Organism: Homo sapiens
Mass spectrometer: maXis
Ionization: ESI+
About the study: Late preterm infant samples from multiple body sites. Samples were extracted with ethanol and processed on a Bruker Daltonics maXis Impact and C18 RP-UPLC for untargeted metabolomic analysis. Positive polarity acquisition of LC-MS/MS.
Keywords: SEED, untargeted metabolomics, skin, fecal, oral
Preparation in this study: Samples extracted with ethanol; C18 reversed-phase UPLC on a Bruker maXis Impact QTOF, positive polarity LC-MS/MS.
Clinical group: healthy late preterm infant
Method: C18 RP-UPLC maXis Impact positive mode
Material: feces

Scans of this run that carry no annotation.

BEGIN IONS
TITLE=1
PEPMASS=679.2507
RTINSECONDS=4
337.103 456
338.107 101
365.136 999
366.138 186
367.143 27
END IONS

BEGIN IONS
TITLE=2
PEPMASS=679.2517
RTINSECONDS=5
337.104 556
338.108 105
339.109 27
365.135 999
366.140 269
367.137 39
END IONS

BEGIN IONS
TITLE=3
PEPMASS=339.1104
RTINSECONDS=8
105.034 181
163.075 123
337.103 999
339.112 33
END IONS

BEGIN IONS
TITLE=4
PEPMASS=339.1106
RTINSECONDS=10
105.034 216
149.010 53
149.061 42
163.076 203
337.105 999
339.108 44
END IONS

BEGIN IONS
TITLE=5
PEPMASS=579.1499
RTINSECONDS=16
163.061 23
264.074 30
365.104 220
366.106 26
413.104 50
511.163 999
512.166 211
513.172 44
END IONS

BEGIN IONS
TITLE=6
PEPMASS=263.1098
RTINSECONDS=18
90.057 63
97.029 76
104.108 327
132.076 262
133.033 68
151.044 63
161.030 93
203.039 77
261.095 333
263.110 999
END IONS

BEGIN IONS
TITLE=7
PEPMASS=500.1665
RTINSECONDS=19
183.050 166
192.054 88
256.080 80
261.094 999
262.097 121
263.060 151
263.109 97
264.068 80
305.070 114
337.104 160
END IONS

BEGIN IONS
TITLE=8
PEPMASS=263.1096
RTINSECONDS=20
126.092 47
132.077 50
142.087 54
145.072 104
182.119 54
200.127 277
228.122 119
246.134 54
261.094 108
263.110 999
END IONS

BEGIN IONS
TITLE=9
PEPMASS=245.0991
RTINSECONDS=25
98.977 57
113.036 55
152.050 53
200.127 127
245.100 999
END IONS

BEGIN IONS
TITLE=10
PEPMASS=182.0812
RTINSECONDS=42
80.050 265
108.045 999
109.049 108
110.034 110
113.964 66
125.046 59
131.974 55
140.071 58
164.074 65
182.082 65
END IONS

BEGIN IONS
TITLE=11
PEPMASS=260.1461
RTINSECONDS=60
118.047 248
125.096 99
127.052 113
144.063 205
162.082 125
171.086 999
180.091 508
199.065 221
217.075 500
235.085 119
END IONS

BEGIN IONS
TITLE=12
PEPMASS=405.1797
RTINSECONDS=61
181.052 51
199.063 360
200.067 55
217.074 999
218.079 94
227.059 83
235.085 302
245.069 656
246.073 49
263.080 324
END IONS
